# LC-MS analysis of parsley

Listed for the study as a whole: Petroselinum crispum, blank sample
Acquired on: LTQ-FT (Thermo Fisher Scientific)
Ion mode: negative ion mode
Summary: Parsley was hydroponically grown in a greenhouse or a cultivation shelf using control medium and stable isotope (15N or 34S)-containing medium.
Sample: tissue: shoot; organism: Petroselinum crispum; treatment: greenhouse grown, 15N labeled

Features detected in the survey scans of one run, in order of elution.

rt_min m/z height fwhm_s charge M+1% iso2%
39.35 481.2651 8.4e4 11 1 24 -
39.35 835.3222 7.0e4 18 1 51 -
39.35 839.3920 4.9e4 15 - - -
39.35 741.3006 2.2e4 21 - - -
39.35 747.2735 1.8e4 17 - - -
39.35 561.2232 1.3e4 31 - - -
39.41 591.1933 5.8e4 33 1 30 -
39.41 355.1036 4.3e4 24 - - -
39.41 685.2743 3.1e4 31 1 35 -
39.41 533.1538 1.9e4 34 - - -
39.41 767.3165 1.9e4 44 - - -
39.41 421.1704 1.2e4 23 - - -
39.41 419.1556 1.2e4 49 - - -
39.46 729.2641 1.4e5 24 1 33 17
39.46 1023.2605 1.0e5 12 - - -
39.46 583.2033 8.5e4 24 1 33 -
39.46 1027.3294 8.2e4 12 - - -
39.46 371.0981 4.3e4 24 - - -
39.46 527.1636 3.5e4 20 - - -
39.46 411.1870 2.1e4 12 - - -
39.46 457.1933 2.0e4 20 - - -
39.46 1021.2553 1.7e4 21 - - -
39.46 595.2566 1.5e4 16 - - -
39.46 769.3358 1.4e4 26 - - -
39.46 641.2146 1.4e4 12 - - -
39.51 1392.2965 1.2e5 12 - - -
39.51 447.0936 1.1e5 12 1 18 -
39.51 1203.3620 8.6e4 16 1 62 -
39.51 713.3007 7.4e4 16 - - -
39.51 489.1040 7.3e4 12 - - -
39.51 371.1354 4.0e4 20 - - -
39.51 387.1308 2.5e4 24 - - -
39.51 647.2115 1.2e4 25 - - -
39.56 691.3001 1.3e5 16 1 37 10
39.56 1157.3539 8.7e4 19 1 50 -
39.56 699.2527 7.6e4 36 1 37 24
39.56 1173.3414 4.1e4 13 - - -
39.56 805.3518 4.0e4 16 - - -
39.56 343.1399 1.2e4 19 - - -
39.61 857.1997 1.5e5 16 1 38 -
39.61 1077.3285 1.3e5 13 - - -
39.61 603.2342 8.9e4 16 1 25 -
39.61 683.2582 8.4e4 25 1 37 -
39.61 437.1670 5.7e4 16 - - -
39.61 593.1537 5.2e4 25 - - -
39.61 811.1938 4.5e4 13 - - -
39.61 499.1467 2.3e4 16 - - -
39.61 687.2873 2.2e4 22 - - -
39.61 475.2158 1.0e4 27 - - -
39.68 817.3942 7.6e4 13 - - -
39.68 813.3855 7.4e4 13 - - -
39.68 499.2045 4.3e4 13 - - -
39.68 709.1656 2.9e4 13 - - -
39.68 249.1345 2.6e4 13 - - -
39.68 421.1640 2.2e4 13 - - -
39.68 833.3424 2.2e4 16 - - -
39.68 861.3355 2.2e4 13 - - -
39.68 835.3852 1.8e4 16 - - -
39.68 448.1820 1.6e4 13 - - -
39.68 347.1352 1.6e4 20 - - -
39.68 453.2029 1.5e4 25 - - -
39.68 473.1981 1.4e4 34 - - -
39.68 599.3289 1.3e4 28 - - -
39.73 1111.3473 1.2e5 16 1 60 -
39.73 679.1523 7.5e4 19 - - -
39.73 1015.4255 4.8e4 25 - - -
39.73 985.4098 3.9e4 19 1 51 -
39.73 501.1472 1.4e4 12 - - -
39.73 381.0493 1.2e4 28 - - -
39.73 611.3026 1.2e4 40 - - -
39.73 945.3900 1.1e4 25 - - -
39.77 1187.3658 1.1e5 12 1 56 35
39.77 477.1030 5.7e4 16 - - -
39.77 1233.3708 5.5e4 25 1 51 -
39.77 669.1664 4.5e4 16 - - -
39.77 993.3459 4.0e4 16 1 53 -
39.77 1108.3374 3.5e4 12 - - -
39.77 545.2007 3.4e4 12 - - -
39.77 353.1822 3.0e4 23 - - -
39.77 947.2101 3.0e4 19 - - -
39.77 405.1771 2.9e4 20 - - -
39.77 553.1562 2.5e4 12 - - -
39.77 1039.3438 2.4e4 16 - - -
39.77 547.2014 1.9e4 16 - - -
39.77 523.2704 1.5e4 16 - - -
39.82 449.1661 6.6e4 29 1 17 -
39.82 699.2454 5.5e4 21 - - -
39.82 665.1355 4.1e4 17 - - -
39.82 519.1129 3.5e4 16 - - -
39.82 483.1950 2.2e4 20 - - -
39.82 853.3722 1.8e4 51 - - -
39.82 605.2484 1.7e4 31 - - -
39.82 491.2118 1.0e4 37 - - -
39.88 459.1874 1.3e5 27 1 23 -
39.88 497.2241 9.7e4 41 1 27 -
39.88 401.1854 4.4e4 18 - - -
39.88 439.1824 3.8e4 20 - - -
39.88 393.1778 3.4e4 30 - - -
39.88 551.1765 3.4e4 17 - - -
39.88 567.2644 3.3e4 20 - - -
39.88 985.4213 2.7e4 25 - - -
39.88 575.1578 1.9e4 23 - - -
39.88 1009.3438 1.9e4 23 - - -
39.88 650.2404 1.9e4 23 - - -
39.88 347.1724 1.6e4 27 - - -
39.88 815.2184 1.4e4 16 - - -
39.95 499.1590 9.9e4 19 1 27 -
39.95 511.2392 1.9e4 19 - - -
40.01 379.1977 1.0e5 15 - - -
40.01 547.2393 9.1e4 28 1 26 -
40.01 775.2645 6.1e4 15 - - -
40.01 563.2351 5.6e4 28 - - -
40.01 451.2161 2.4e4 15 - - -
40.01 983.3989 2.3e4 21 1 48 -
40.01 713.1581 2.2e4 15 - - -
40.01 669.2570 1.2e4 25 - - -
40.01 435.1935 1.2e4 34 - - -
40.07 517.1383 1.4e5 18 1 27 -
40.07 571.2230 4.3e4 17 - - -
40.07 449.1093 3.8e4 44 - - -
40.07 851.3557 2.7e4 25 - - -
40.07 593.2831 2.6e4 25 - - -
40.07 423.1302 1.3e4 25 - - -
40.07 335.1350 1.3e4 17 - - -
40.13 289.1296 7.8e4 20 - - -
40.13 779.2757 6.4e4 20 - - -
40.13 795.3315 6.0e4 17 - - -
40.13 485.2238 5.8e4 17 1 21 -
40.13 327.1089 5.1e4 20 - - -
40.13 679.2812 4.3e4 20 1 26 -
40.13 965.3860 4.1e4 20 - - -
40.13 839.3140 3.6e4 14 - - -
40.13 333.1193 3.0e4 20 - - -
40.13 1013.3999 3.0e4 23 1 41 -
40.13 841.3245 2.4e4 17 - - -
40.13 457.1682 2.0e4 21 - - -
40.13 989.3057 2.0e4 16 - - -
40.13 521.1932 1.6e4 20 - - -
40.13 247.1195 1.3e4 23 - - -
40.13 579.2318 1.0e4 28 - - -
40.19 529.1207 9.4e4 23 1 23 -
40.19 721.3294 5.1e4 13 - - -
40.19 439.2178 4.9e4 17 - - -
40.19 1113.3634 4.0e4 10 - - -
40.19 619.2618 3.6e4 16 - - -
40.19 1231.3436 3.1e4 20 - - -
40.19 595.2223 3.0e4 27 - - -
40.19 1233.3533 2.7e4 10 - - -
40.19 751.3062 2.2e4 13 - - -
40.19 595.1303 2.2e4 20 - - -
40.19 575.2728 1.8e4 44 - - -
40.19 561.2238 1.8e4 10 - - -
40.19 359.1348 1.8e4 12 - - -
40.19 991.3225 1.7e4 25 - - -
40.19 781.2809 1.4e4 20 - - -
40.19 849.3346 1.4e4 23 - - -
40.19 425.0723 1.3e4 20 - - -
40.19 671.2733 1.3e4 25 - - -
40.19 355.1039 1.2e4 43 - - -
40.19 597.3149 1.0e4 38 - - -
40.24 967.4038 9.8e4 27 1 46 -
40.24 337.1506 9.3e4 16 1 15 -
40.24 339.0853 8.1e4 23 1 13 -
40.24 797.3450 7.6e4 16 1 47 -
40.24 1189.3786 6.5e4 16 - - -
40.24 483.1149 5.0e4 23 1 24 -
40.24 970.4219 3.2e4 31 - - -
40.24 329.0703 3.2e4 27 - - -
40.24 613.2143 3.0e4 20 - - -
40.24 799.3611 2.4e4 16 - - -
40.24 895.4166 2.0e4 28 - - -
40.24 373.1874 1.8e4 23 - - -
40.24 363.1661 1.5e4 35 - - -
40.24 387.2025 1.4e4 20 - - -
40.24 481.2628 1.1e4 16 - - -
40.29 973.4496 1.3e5 21 1 47 -
40.29 629.2450 1.2e5 20 1 38 -
40.29 971.4349 8.9e4 20 1 50 -
40.29 801.3763 6.0e4 16 1 46 -
40.29 381.0827 3.8e4 20 - - -
40.29 471.1522 3.0e4 16 - - -
40.29 403.1617 2.9e4 50 - - -
40.29 683.3102 2.5e4 27 - - -
40.29 499.1979 2.5e4 13 - - -
40.29 345.0648 2.4e4 28 - - -
40.29 1015.4173 2.2e4 27 - - -
40.29 357.0825 2.1e4 29 - - -
40.29 331.1763 1.8e4 16 - - -
40.29 581.2452 1.7e4 28 - - -
40.29 417.1762 1.5e4 28 - - -
40.29 639.1990 1.5e4 20 - - -
40.34 635.1657 4.7e4 21 - - -
40.34 417.1379 2.8e4 21 - - -
40.34 439.1837 2.4e4 15 - - -
40.34 809.2888 1.9e4 18 - - -
40.34 999.4304 1.6e4 23 - - -
40.34 799.2260 1.2e4 25 - - -
40.34 871.3778 1.2e4 19 - - -
40.40 551.1755 6.6e4 30 1 31 -
40.40 597.1457 4.0e4 15 - - -
40.40 371.1357 3.9e4 18 - - -
40.40 361.1504 3.3e4 18 - - -
40.40 887.3725 3.1e4 32 - - -
40.40 665.1875 2.7e4 18 - - -
40.40 445.1725 2.3e4 16 - - -
40.40 892.4077 1.7e4 20 - - -
40.40 451.1767 1.7e4 20 - - -
40.46 647.2182 7.7e4 16 - - -
40.46 535.2024 6.4e4 33 1 27 -
40.46 811.1945 5.1e4 16 - - -
40.46 843.3874 2.8e4 20 - - -
40.46 557.1873 2.8e4 16 - - -
40.46 873.3980 2.8e4 43 - - -
40.46 603.1913 2.5e4 23 - - -
40.46 401.0723 2.2e4 32 - - -
40.46 399.1306 1.7e4 16 - - -
40.46 791.2649 1.2e4 16 - - -
40.46 874.3829 1.2e4 33 - - -
40.46 435.1894 1.1e4 20 - - -
40.46 419.1930 1.1e4 43 - - -
40.53 369.1583 7.9e4 19 - - -
40.53 625.1412 6.9e4 16 - - -
40.53 593.2085 6.3e4 50 1 26 -
40.53 367.1037 5.5e4 23 - - -
40.53 397.1875 4.3e4 19 - - -
40.53 571.1694 3.3e4 23 - - -
40.53 437.2027 2.3e4 51 - - -
40.53 483.2054 2.1e4 39 - - -
40.53 595.2980 1.0e4 31 - - -
40.60 525.2209 7.9e4 27 - - -
40.60 681.2968 6.5e4 34 1 26 -
40.60 401.1454 2.8e4 23 - - -
40.60 371.0994 1.7e4 23 - - -
40.60 520.1778 1.2e4 54 - - -
40.60 293.0883 1.1e4 47 - - -
40.67 565.1795 1.0e5 27 1 26 -
40.67 649.2331 8.8e4 20 1 28 -
40.67 683.2426 8.5e4 15 - - -
40.67 607.1879 7.8e4 19 - - -
40.67 341.0882 7.6e4 23 1 14 -
40.67 573.1832 5.6e4 19 - - -
40.67 449.1674 4.9e4 36 - - -
40.67 405.1772 4.7e4 19 - - -
40.67 521.1638 4.4e4 11 - - -
40.67 537.1948 4.1e4 15 - - -
40.67 495.1145 4.0e4 20 - - -
40.67 685.2564 3.0e4 20 - - -
40.67 495.2098 2.9e4 23 - - -
40.67 385.0773 2.9e4 23 - - -
40.67 605.2455 2.5e4 20 - - -
40.67 1043.3973 2.4e4 23 - - -
40.67 447.1515 2.1e4 20 - - -
40.67 501.1641 2.0e4 23 - - -
40.67 693.3281 1.6e4 46 - - -
40.67 609.2813 1.4e4 36 - - -
40.67 1005.3275 1.1e4 22 - - -
40.72 543.1357 1.4e5 19 1 27 -
40.72 341.1241 1.1e5 19 - - -
40.72 499.1464 7.8e4 19 1 25 -
40.72 711.3440 5.9e4 42 1 40 -
40.72 179.0563 2.7e4 23 - - -
40.72 679.2835 2.4e4 15 - - -
40.72 389.1834 1.7e4 42 - - -
40.72 469.1365 1.4e4 30 - - -
40.72 847.2821 1.4e4 19 - - -
40.72 529.1586 1.3e4 15 - - -
40.72 429.2128 1.3e4 22 - - -
40.79 589.1776 8.6e4 22 - - -
40.79 511.1668 5.0e4 22 1 21 -
40.79 849.3016 4.1e4 26 1 31 -
40.79 969.4319 3.5e4 26 - - -
40.79 343.0498 2.1e4 22 - - -
40.79 597.1885 1.8e4 19 - - -
40.79 473.2028 1.6e4 19 - - -
40.79 533.2001 1.1e4 30 - - -
40.85 387.2027 1.1e5 15 - - -
40.85 415.1614 1.1e5 29 - - -
40.85 1245.3688 6.5e4 19 - - -
40.85 489.1035 6.4e4 19 - - -
40.85 803.3867 5.5e4 11 - - -
40.85 899.3509 3.9e4 15 - - -
40.85 467.1808 3.2e4 18 - - -
40.85 521.2210 2.8e4 35 - - -
40.85 873.4091 1.9e4 29 - - -
40.85 709.1629 1.8e4 15 - - -
40.85 736.6763 1.6e4 81 - - -
40.85 263.0928 1.4e4 22 - - -
40.85 442.0063 1.3e4 25 - - -
40.92 877.3686 1.1e5 19 1 45 -
40.92 823.3615 1.0e5 18 1 40 -
40.92 737.1583 6.7e4 22 1 38 -
40.92 487.0920 6.1e4 22 - - -
40.92 199.0979 5.1e4 18 - - -
40.92 475.1265 4.8e4 37 - - -
40.92 793.3131 1.7e4 22 - - -
40.92 524.2064 1.3e4 57 - - -
40.92 509.3060 1.3e4 11 - - -
40.96 801.3526 1.2e5 18 1 32 -
40.96 487.1484 7.1e4 22 - - -
40.96 707.3134 6.4e4 22 - - -
40.96 519.1726 5.1e4 42 - - -
40.96 876.3582 3.4e4 15 - - -
40.96 401.1091 2.9e4 18 - - -
40.96 867.3516 2.7e4 22 - - -
40.96 691.3179 2.5e4 15 - - -
40.96 439.1828 2.0e4 25 - - -
40.96 537.2228 1.7e4 38 - - -
40.96 851.3600 1.2e4 15 - - -
41.03 679.3384 1.0e5 15 - - -
41.03 445.2114 9.1e4 19 - - -
41.03 605.1509 8.8e4 15 - - -
41.03 759.3092 5.6e4 19 - - -
41.03 593.2083 5.3e4 19 - - -
41.03 567.2651 3.6e4 15 - - -
41.03 327.1449 3.6e4 19 - - -
41.03 919.3417 2.9e4 15 1 40 -
41.03 743.3123 2.7e4 15 - - -
41.03 813.3613 2.5e4 15 - - -
41.03 479.1217 2.3e4 26 - - -
41.03 333.1565 1.0e4 16 - - -
41.09 471.2444 1.0e5 20 - - -
41.09 561.1804 4.4e4 19 - - -
41.09 627.2479 3.5e4 35 - - -
41.09 573.1463 3.2e4 35 - - -
41.09 479.2137 2.7e4 20 - - -
41.09 493.1957 2.6e4 30 - - -
41.09 421.1712 1.2e4 16 - - -
41.16 629.2496 1.0e5 27 - - -
41.16 365.1821 7.9e4 20 1 18 -
41.16 587.1644 3.6e4 20 - - -
41.16 871.3725 2.5e4 34 1 57 -
41.16 970.4279 1.6e4 16 - - -
41.23 669.2609 1.3e5 30 1 32 -
41.23 723.1754 8.1e4 12 - - -
41.23 519.1138 6.9e4 19 - - -
41.23 385.1142 6.6e4 23 1 20 -
41.23 503.1764 6.4e4 23 - - -
41.23 973.4512 5.2e4 16 - - -
41.23 485.2244 3.6e4 16 - - -
41.23 855.3872 3.2e4 35 - - -
41.23 543.1711 2.6e4 16 - - -
41.23 451.2166 1.6e4 20 - - -
41.23 519.1796 1.4e4 27 - - -
41.23 563.2371 1.3e4 35 - - -
41.23 683.2710 1.2e4 20 - - -
41.23 581.3159 1.0e4 20 - - -
41.30 875.3144 1.1e5 23 - - -
41.30 631.2594 8.1e4 16 - - -
41.30 497.2239 5.6e4 23 - - -
41.30 613.2116 5.5e4 15 - - -
41.30 277.1296 5.3e4 27 - - -
41.30 267.0878 2.6e4 19 - - -
41.30 401.1453 2.2e4 23 - - -
41.30 321.1194 1.6e4 19 - - -
41.37 565.2503 7.5e4 35 1 28 -
41.37 715.2460 7.1e4 15 - - -
41.37 733.2183 6.7e4 15 - - -
41.37 667.2838 3.4e4 15 1 39 -
41.37 163.0403 3.2e4 23 - - -
41.37 799.2956 3.2e4 19 - - -
41.37 697.2313 3.1e4 15 - - -
41.37 783.3199 2.4e4 15 - - -
41.37 235.1190 1.8e4 19 - - -
41.37 559.1666 1.8e4 23 - - -
41.37 709.3363 1.7e4 23 - - -
41.37 493.2169 1.7e4 32 - - -
41.37 495.2080 1.5e4 36 - - -
41.37 483.2094 1.4e4 31 - - -
41.37 679.1875 1.1e4 23 - - -
41.41 643.2244 1.1e5 19 1 34 -
41.41 757.2560 9.7e4 23 1 40 -
41.41 751.1860 5.0e4 19 - - -
41.41 763.3475 3.8e4 32 - - -
41.41 679.2825 3.8e4 23 - - -
41.41 481.1937 2.8e4 23 - - -
41.41 805.2770 2.4e4 15 - - -
41.41 475.2185 1.6e4 51 - - -
41.41 632.1879 1.1e4 15 - - -
41.48 561.2199 9.9e4 15 - - -
41.48 841.2059 9.5e4 15 - - -
41.48 857.4001 5.8e4 19 1 35 -
41.48 791.2615 5.4e4 11 - - -
41.48 387.1667 5.0e4 23 1 16 -
41.48 963.4103 3.5e4 21 1 53 -
41.48 347.1721 2.7e4 23 - - -
41.48 473.2014 2.5e4 27 - - -
41.48 671.2570 2.4e4 47 - - -
41.48 667.1522 1.7e4 23 - - -
41.48 739.2997 1.7e4 23 - - -
41.48 305.1069 1.2e4 54 - - -
41.48 418.1836 1.1e4 15 - - -
41.55 741.2595 1.1e5 17 1 35 -
41.55 487.1467 8.1e4 15 1 19 -
41.55 373.1872 7.9e4 19 - - -
41.55 847.3245 6.1e4 17 1 48 -
41.55 1033.4348 4.9e4 24 1 41 -
41.55 431.1565 3.1e4 28 - - -
41.55 581.1861 3.1e4 19 - - -
41.55 817.4225 2.8e4 31 - - -
41.55 419.1933 2.7e4 28 - - -
